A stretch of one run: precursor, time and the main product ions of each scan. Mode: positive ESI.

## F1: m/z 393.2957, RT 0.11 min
      mass  Abund [%]
  121.0274         10
  126.9857          7
  132.9585          7
  133.1007          8
  149.0231        100
  185.0362          9
  195.0547          7
  269.0806          7
  285.1182          8
  291.1362          8
  293.1418         14
  308.1086          7
  309.1532         20
  311.1675         12
  325.1406         12
  326.1480          9
  327.1573         17
  329.1717         24
  347.1864         16
  354.1943          7
  365.2083          7
  393.2991         10

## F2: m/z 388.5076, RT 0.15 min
      mass  Abund [%]
   73.9191         10
  100.1101         11
  101.0593          8
  109.1031          8
  111.0423         20
  115.9653         15
  121.0302          8
  123.0771          9
  126.9489         10
  129.0548         23
  131.0241          9
  149.0232        100
  223.0687         10
  244.9812          9
  247.9335         11
  257.0145         10
  275.0232         10
  287.9498          9
  309.2079          9
  332.8707         10
  341.2278          9
  346.2739          9

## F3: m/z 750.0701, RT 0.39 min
      mass  Abund [%]
  129.0524        100
  130.0570         10
  132.9838         13
  158.9801         12
  201.1966         10
  224.9025          9
  277.1371         13
  375.8139          9
  393.2811          9
  467.1134         13
  473.2083         13
  537.3448          9
  541.5229         11
  542.8235          9
  558.6711          9
  644.0104         14
  677.2089         10
  677.9851         13
  701.9573         10
  705.9677         14
  729.9348         10
  735.9032          9

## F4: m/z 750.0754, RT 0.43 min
      mass  Abund [%]
  129.0514        100
  129.0768         20
  130.0520         14
  148.9713         12
  149.0247         15
  217.0804         12
  244.0736         11
  339.1018         11
  397.0314         14
  399.7574         17
  438.4000         14
  441.2935         11
  474.8056         11
  475.9889         11
  515.9811         11
  612.1822         11
  644.0206         11
  702.8743         11
  706.9701         12
  709.8961         12
  724.0176         13
  729.9379         11

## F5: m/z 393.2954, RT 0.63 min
      mass  Abund [%]
  118.9659          5
  121.0281          5
  126.9871          7
  149.0227        100
  150.0255         16
  150.9627          8
  152.9821          6
  165.0376          9
  174.9927          6
  176.9256          7
  201.0163          6
  209.0495         14
  250.7810          6
  293.9825          6
  307.1323          9
  308.1410          5
  319.1886          6
  326.1460          5
  327.1628         13
  330.1755          9
  365.1938          9
  393.2958         20

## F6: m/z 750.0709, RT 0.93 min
      mass  Abund [%]
  122.1350         14
  129.0519        100
  130.0542         20
  130.1592         16
  131.0582         11
  131.1675         23
  265.2606         15
  368.8174         15
  373.0481         11
  401.0102         13
  473.9740         12
  494.7855         12
  500.7865         11
  540.0157         13
  550.7211         11
  563.9980         12
  612.9101         19
  622.0132         12
  668.6588         12
  703.9548         16
  727.8951         13
  730.9178         11

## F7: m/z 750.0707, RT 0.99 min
      mass  Abund [%]
   90.9741         11
   96.1091         10
  128.0826          6
  129.0519        100
  130.0565          9
  130.1572         14
  174.1048          7
  194.9464          7
  326.9634          8
  381.1819          8
  425.7924          7
  491.1220          7
  534.7943          8
  536.9618          6
  539.7246          8
  553.6967          7
  563.2946          7
  577.0603          8
  622.0259          7
  645.0194         11
  705.9882         10
  735.0350          8

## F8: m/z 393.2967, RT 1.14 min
      mass  Abund [%]
  116.9578          5
  132.9929          7
  149.0229        100
  150.0282          8
  151.0281          5
  151.9485          5
  157.1082          6
  162.9651          5
  173.0075          6
  174.9846          5
  183.0971          8
  201.0224          5
  225.0434          5
  241.0486         10
  309.1339          9
  311.1691          9
  325.1461          8
  327.1617         11
  329.1768          9
  347.1899         12
  365.1940          6
  393.2986         13

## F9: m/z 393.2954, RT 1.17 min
      mass  Abund [%]
   83.0867          7
   95.0868          8
   98.9558          6
  115.9667          6
  116.9653          8
  144.9970          7
  149.0231        100
  150.0297         14
  209.0467          7
  211.0537          6
  215.0333          9
  251.0705          9
  281.1160          8
  311.1655          7
  312.1681          9
  315.0853          8
  327.1594         10
  329.1728         18
  347.1936         18
  365.1957         14
  369.2403          8
  393.3004         22

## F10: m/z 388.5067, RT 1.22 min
      mass  Abund [%]
  101.0574         17
  111.0451          9
  118.9766         10
  121.0289          9
  129.0543         24
  149.0234        100
  149.0561         11
  150.0334          9
  162.1489         11
  170.8751         10
  175.0267          9
  191.1889          8
  213.1587          9
  216.9455         10
  245.0963         10
  257.1515          9
  261.0297         10
  270.9241          9
  309.1997         11
  329.1742          9
  343.2434          9
  359.2397          9

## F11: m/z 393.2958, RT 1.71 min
      mass  Abund [%]
   51.9756          6
   80.9456          6
  116.9642          9
  144.9898          6
  149.0239        100
  150.0262         14
  154.0287          8
  160.9916          6
  162.9676          6
  169.1049          6
  179.1003          6
  187.0047          6
  190.0700          7
  235.0615          8
  295.1900          6
  305.1433          7
  307.1373          6
  309.1526          6
  327.1636         18
  329.1728          9
  365.1985          8
  393.2977         25

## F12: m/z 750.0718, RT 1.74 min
      mass  Abund [%]
   87.1007         18
  104.0547         10
  118.0028         12
  129.0518        100
  130.0746         10
  130.1595         10
  130.8739         12
  274.9308         13
  300.9594         12
  403.1467         10
  423.8420         13
  473.3076         10
  481.7132         10
  490.3557         11
  497.2511         14
  539.9971         11
  576.4062         10
  577.1223         10
  610.7120         11
  644.0153         20
  669.9340         10
  705.9868         12

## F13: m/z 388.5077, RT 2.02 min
      mass  Abund [%]
  101.0614         16
  103.0655         11
  111.0436          9
  115.9603         14
  121.0280         11
  129.0543         21
  149.0219        100
  151.9388         13
  167.0123         11
  181.1066         13
  197.0450         12
  206.9929         10
  219.0707          9
  229.9209         11
  248.0964         10
  249.0366         10
  258.9175         10
  267.1094         10
  283.1027         10
  323.0536          9
  332.9433         10
  357.9908         12

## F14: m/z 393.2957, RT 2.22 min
      mass  Abund [%]
   87.9190         10
   95.0189          7
  116.9711          8
  142.1221          6
  144.9635          7
  149.0232        100
  167.0335         17
  189.0110          8
  209.0467          8
  239.1112          9
  251.0610          6
  269.0818         10
  309.1493         10
  311.1686          8
  312.1718          6
  325.1471          9
  327.1593         19
  329.1782          9
  330.1741          7
  347.1826         12
  348.1948          9
  393.2968         21

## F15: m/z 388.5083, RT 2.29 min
      mass  Abund [%]
   72.0695         13
   84.9599         10
  101.0620         32
  102.0588         10
  121.0301         11
  129.0518         28
  130.0587         12
  134.9348         11
  145.9872         15
  149.0226        100
  187.1460         11
  215.0231         13
  229.0835         10
  271.8902         11
  291.9779         13
  295.9179         10
  297.9081         10
  314.9546         10
  341.1436         12
  342.8126         11
  368.8633         12
  373.9507         10

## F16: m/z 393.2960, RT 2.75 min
      mass  Abund [%]
  117.9930          9
  120.9865         10
  142.1647          9
  149.0225        100
  150.0249         20
  151.0237         17
  155.0320          8
  167.0343         11
  177.1688         10
  213.0601         10
  223.0847          9
  299.1310         11
  307.1360         10
  309.1466         13
  311.1647         16
  325.1483         17
  327.1605         16
  329.1765         14
  330.1833         10
  347.1929          9
  365.1920         15
  393.2930         24

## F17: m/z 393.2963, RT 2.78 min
      mass  Abund [%]
   97.9677          7
   99.0014          7
   99.0449          7
  105.0712          7
  121.0281          8
  134.9788          7
  148.0797          8
  149.0232        100
  150.0287         17
  167.9514          8
  193.0527          7
  204.0263          8
  304.7270          7
  307.1396         10
  309.1498         18
  328.1713         10
  329.1783         14
  330.1811         12
  347.1857         25
  348.1855          8
  365.1967         11
  393.3015         23

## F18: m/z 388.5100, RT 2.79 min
      mass  Abund [%]
   62.0264          8
   85.0260          7
   95.0809          8
   96.8629          7
  101.0593         13
  102.0634         10
  103.0029          8
  111.0404          7
  115.9667          9
  119.0200          9
  121.0270          7
  129.0544         35
  147.0678          8
  148.9518         10
  149.0227        100
  150.0246         17
  167.0319          7
  205.0355          7
  214.9970          9
  270.0970          7
  280.8495          7
  303.1881          8

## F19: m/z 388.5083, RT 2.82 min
      mass  Abund [%]
   78.0411         10
   79.9867          9
   80.0223         11
  101.0578         10
  111.0451         11
  112.0484         17
  113.9652         10
  115.9596         16
  129.0514         23
  133.9735          8
  149.0232        100
  174.8742          9
  178.9991          9
  189.1667          9
  206.9729         10
  216.8900         10
  217.0366         10
  245.0497          9
  247.9303         11
  258.1788          8
  307.1469         10
  308.1302          9

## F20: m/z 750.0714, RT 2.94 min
      mass  Abund [%]
  125.9809         13
  129.0534        100
  130.1595         12
  158.9785         14
  276.9452         10
  332.0225          9
  377.9210          9
  413.3004          9
  431.0675          9
  434.9975         11
  435.8852         10
  449.1496         10
  537.9020          9
  540.7181          9
  541.1343          9
  582.0087          9
  586.7759          9
  608.6603          9
  609.1215          9
  689.9530          9
  704.9837          9
  733.5591          9

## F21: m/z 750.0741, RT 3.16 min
      mass  Abund [%]
  126.0769         12
  129.0524        100
  130.9604         13
  170.0810         15
  218.0363         12
  240.9746         12
  297.2773         11
  310.1541         16
  365.8457         12
  403.8977         16
  460.8958         14
  473.7448         12
  492.0258         13
  522.9586         11
  570.6935         12
  616.8736         13
  640.8864         12
  644.0226         19
  661.7373         11
  685.9540         14
  730.8590         11
  747.9490         18

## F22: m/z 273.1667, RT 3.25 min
      mass  Abund [%]
   83.0850         11
   97.0646          8
  117.9575          8
  127.8802          9
  127.9972          8
  145.0195         13
  147.0823          8
  160.9716          9
  163.1505          8
  174.9873         11
  182.0228          9
  186.9368          8
  199.0677          8
  200.9514          8
  207.1417          8
  210.9625          8
  217.9776          8
  229.0476          9
  232.8845          9
  254.9103         16
  271.1526         11
  273.1672        100

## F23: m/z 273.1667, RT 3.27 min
      mass  Abund [%]
   97.9931          7
  103.0493          7
  113.9609          8
  131.0833          6
  132.9930          7
  135.9923          9
  145.1024          6
  148.9737          6
  160.0849          8
  161.1279          8
  166.9404          7
  171.0910          6
  173.1199          6
  187.1570          7
  189.0109          7
  204.0234          7
  206.8900          7
  210.9875          6
  228.9062          6
  251.0799          7
  271.1959          7
  273.1680        100

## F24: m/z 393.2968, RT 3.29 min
      mass  Abund [%]
  147.1184          8
  149.0222        100
  151.0458          8
  153.0041          7
  158.9977         11
  160.1277          8
  174.9862         10
  253.1063          8
  292.2466          8
  298.9867          8
  307.1331         10
  309.1538         10
  311.1630         11
  325.1445         10
  325.1794         11
  326.9815          8
  327.1629         19
  329.1753         24
  331.2153         11
  347.1896         12
  365.1945         24
  393.2965         11

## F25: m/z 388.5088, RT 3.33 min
      mass  Abund [%]
   64.9568          9
   81.0732         12
   86.9746         12
   89.0203          9
  101.0601         13
  111.0453         24
  117.9575         10
  129.0522         15
  129.0767         10
  133.0159         11
  140.1407         12
  147.0051          9
  149.0253        100
  167.0303         10
  176.9387          9
  209.0286         10
  225.0487          9
  228.0618         10
  247.0860         13
  263.0797         10
  311.9491          9
  331.2075         10

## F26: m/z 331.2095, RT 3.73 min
      mass  Abund [%]
  107.0879         11
  114.0904          9
  118.9766          9
  149.0578         17
  159.1280         12
  159.9717          9
  172.1170          9
  184.0344         10
  187.1135          9
  225.0755          9
  228.9091         11
  258.8663         10
  263.0023          9
  268.8797          9
  282.8786          9
  312.9505          9
  313.2038         14
  314.2028          9
  319.8066         11
  329.1932         13
  329.2301         18
  331.2101        100

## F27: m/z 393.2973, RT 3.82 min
      mass  Abund [%]
   83.0487          9
  121.0281         24
  128.9616         12
  136.0132          8
  149.0228        100
  150.0287          9
  155.0095          9
  168.9964          8
  204.0831          8
  241.0642          9
  257.1007         10
  307.1332         21
  309.1501          9
  311.1645         15
  325.1468         16
  327.1620         39
  328.1665         12
  329.1760         35
  347.1846         20
  347.2403         10
  349.2398          9
  365.2016         10

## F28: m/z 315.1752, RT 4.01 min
      mass  Abund [%]
  108.0455         12
  115.9795         11
  149.0612         12
  155.9988          9
  157.0833         12
  159.1205          9
  173.0531         11
  178.9966         10
  183.9103          9
  196.9779          9
  201.1035         10
  204.1568          9
  208.8618         10
  209.8916         10
  213.1529         12
  226.1713         10
  231.0267         11
  256.8519          9
  270.1002          9
  280.8726         10
  303.1014         10
  315.1744        100

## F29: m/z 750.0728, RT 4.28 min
      mass  Abund [%]
  128.9616         16
  129.0523        100
  184.9445         11
  304.0299         11
  386.8737         12
  396.8612         11
  421.0150         11
  469.2514         13
  488.7947         12
  507.8224         11
  510.7115         12
  527.1404         11
  540.0023         16
  547.0282         11
  551.1788         12
  568.8715         11
  574.7661         11
  595.7091         12
  602.9357         11
  644.0192         10
  685.9647         11
  747.9297         10

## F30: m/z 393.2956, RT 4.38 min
      mass  Abund [%]
   98.9835         10
  105.9676         11
  149.0228        100
  165.0406         11
  186.9720         10
  189.1666         10
  209.0457         10
  247.0671         12
  278.2202         10
  282.8684         10
  295.1115         10
  303.1118         14
  307.1416         20
  309.1459         16
  311.1653         25
  313.1896         10
  325.1451         18
  327.1596         14
  329.1754         51
  347.1883         43
  369.2450         11
  393.2950         17

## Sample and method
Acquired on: maXis
Material: 137 standards mixture
Dose: 100pM
Run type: standard
Method: maXis, positive mode
Study: 137 Standards maXis No Background Positive
MassIVE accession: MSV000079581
